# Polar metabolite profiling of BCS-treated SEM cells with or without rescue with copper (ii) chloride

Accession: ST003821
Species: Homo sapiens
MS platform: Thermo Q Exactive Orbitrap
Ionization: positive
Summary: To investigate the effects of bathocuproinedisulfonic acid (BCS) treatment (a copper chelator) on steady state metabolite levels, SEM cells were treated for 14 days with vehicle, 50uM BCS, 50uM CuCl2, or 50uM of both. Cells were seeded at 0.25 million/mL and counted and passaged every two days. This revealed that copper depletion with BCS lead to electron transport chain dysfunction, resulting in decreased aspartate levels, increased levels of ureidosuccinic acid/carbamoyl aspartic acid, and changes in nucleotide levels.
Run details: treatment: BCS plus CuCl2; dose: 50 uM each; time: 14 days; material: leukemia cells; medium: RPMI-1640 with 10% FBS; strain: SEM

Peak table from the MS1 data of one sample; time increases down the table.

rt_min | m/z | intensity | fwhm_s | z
6.61 | 146.118 | 7.1e4 | 31 | -
6.64 | 217.082 | 5.8e5 | 16 | -
6.64 | 145.986 | 6.8e4 | 43 | -
6.66 | 386.971 | 6.9e4 | 21 | -
6.69 | 191.103 | 1.4e5 | 25 | -
6.71 | 178.123 | 2.9e5 | 19 | -
6.71 | 518.256 | 2.3e5 | 134 | 1
6.71 | 118.123 | 1.4e5 | 15 | -
6.71 | 159.113 | 7.6e4 | 33 | -
6.71 | 204.134 | 7.0e4 | 15 | -
6.71 | 185.117 | 6.3e4 | 27 | -
6.74 | 372.991 | 2.9e5 | 30 | -
6.74 | 391.002 | 1.4e5 | 25 | -
6.74 | 450.932 | 1.2e5 | 59 | -
6.74 | 783.958 | 7.5e4 | 24 | -
6.74 | 235.169 | 6.2e4 | 24 | -
6.76 | 111.055 | 2.1e5 | 18 | -
6.76 | 282.120 | 8.7e4 | 12 | -
6.76 | 137.071 | 7.2e4 | 25 | -
6.76 | 189.993 | 7.1e4 | 24 | -
6.76 | 199.108 | 6.6e4 | 16 | -
6.76 | 320.045 | 6.5e4 | 15 | -
6.79 | 215.139 | 1.7e5 | 82 | -
6.79 | 370.167 | 9.8e4 | 47 | -
6.79 | 368.162 | 6.6e4 | 10 | -
6.79 | 466.906 | 6.3e4 | 25 | -
6.79 | 188.165 | 6.3e4 | 13 | -
6.81 | 345.086 | 5.8e5 | 12 | 1
6.81 | 444.378 | 5.0e5 | 130 | -
6.81 | 90.091 | 4.4e5 | 13 | -
6.81 | 173.165 | 4.2e5 | 12 | -
6.81 | 134.081 | 3.1e5 | 21 | -
6.81 | 359.012 | 2.9e5 | 25 | -
6.81 | 782.955 | 2.3e5 | 24 | -
6.81 | 415.079 | 1.4e5 | 18 | -
6.81 | 193.002 | 1.2e5 | 85 | -
6.81 | 202.017 | 9.5e4 | 71 | -
6.81 | 481.112 | 9.2e4 | 24 | -
6.81 | 367.092 | 7.4e4 | 30 | -
6.81 | 805.941 | 7.4e4 | 21 | 1
6.81 | 162.009 | 7.1e4 | 27 | -
6.84 | 420.035 | 1.6e5 | 13 | -
6.84 | 150.091 | 7.3e4 | 6 | -
6.84 | 424.944 | 6.4e4 | 12 | -
6.86 | 148.097 | 3.3e5 | 24 | -
6.86 | 375.006 | 1.9e5 | 31 | -
6.86 | 402.964 | 8.8e4 | 21 | -
6.89 | 113.107 | 3.4e5 | 15 | -
6.89 | 408.970 | 2.0e5 | 22 | -
6.89 | 804.938 | 1.9e5 | 28 | -
6.89 | 386.988 | 1.8e5 | 15 | -
6.89 | 772.964 | 1.5e5 | 16 | -
6.89 | 457.303 | 1.2e5 | 59 | -
6.89 | 183.062 | 1.1e5 | 28 | -
6.89 | 750.982 | 9.3e4 | 12 | -
6.89 | 340.029 | 6.7e4 | 22 | -
6.91 | 165.051 | 6.6e5 | 25 | -
6.91 | 181.029 | 2.1e5 | 16 | -
6.91 | 142.035 | 1.4e5 | 25 | -
6.91 | 140.002 | 1.0e5 | 28 | -
6.91 | 206.077 | 6.5e4 | 19 | -
6.94 | 241.080 | 4.5e5 | 9 | -
6.94 | 154.134 | 1.2e5 | 25 | -
6.94 | 235.081 | 9.9e4 | 43 | -
6.94 | 167.049 | 9.1e4 | 25 | -
6.94 | 264.129 | 8.9e4 | 6 | -
6.94 | 190.200 | 7.8e4 | 22 | -
6.96 | 216.087 | 3.8e5 | 12 | -
6.96 | 413.140 | 2.7e5 | 7 | -
6.96 | 267.109 | 1.4e5 | 6 | -
6.96 | 287.087 | 1.1e5 | 7 | -
6.99 | 394.021 | 7.4e5 | 7 | -
6.99 | 348.993 | 7.2e5 | 7 | -
6.99 | 244.082 | 6.1e5 | 12 | -
6.99 | 184.061 | 6.1e5 | 12 | -
6.99 | 255.097 | 4.7e5 | 9 | -
6.99 | 229.118 | 4.3e5 | 9 | -
6.99 | 754.978 | 4.2e5 | 7 | -
6.99 | 226.071 | 4.1e5 | 9 | -
6.99 | 258.097 | 3.9e5 | 7 | -
6.99 | 227.066 | 3.6e5 | 9 | -
6.99 | 141.066 | 3.4e5 | 10 | -
6.99 | 259.092 | 3.1e5 | 7 | -
6.99 | 215.066 | 3.1e5 | 7 | -
6.99 | 153.066 | 3.1e5 | 10 | -
6.99 | 784.953 | 3.0e5 | 10 | -
6.99 | 168.066 | 3.0e5 | 9 | -
6.99 | 213.087 | 2.6e5 | 9 | -
6.99 | 273.072 | 2.6e5 | 7 | -
6.99 | 285.058 | 2.6e5 | 12 | -
6.99 | 186.076 | 2.4e5 | 10 | -
6.99 | 258.108 | 2.4e5 | 7 | -
6.99 | 371.191 | 2.4e5 | 6 | -
6.99 | 411.048 | 2.3e5 | 6 | -
6.99 | 167.082 | 2.0e5 | 10 | -
6.99 | 250.092 | 2.0e5 | 15 | -
6.99 | 227.103 | 2.0e5 | 12 | -
6.99 | 215.055 | 1.9e5 | 10 | -
6.99 | 230.114 | 1.9e5 | 12 | -
6.99 | 271.093 | 1.7e5 | 13 | -
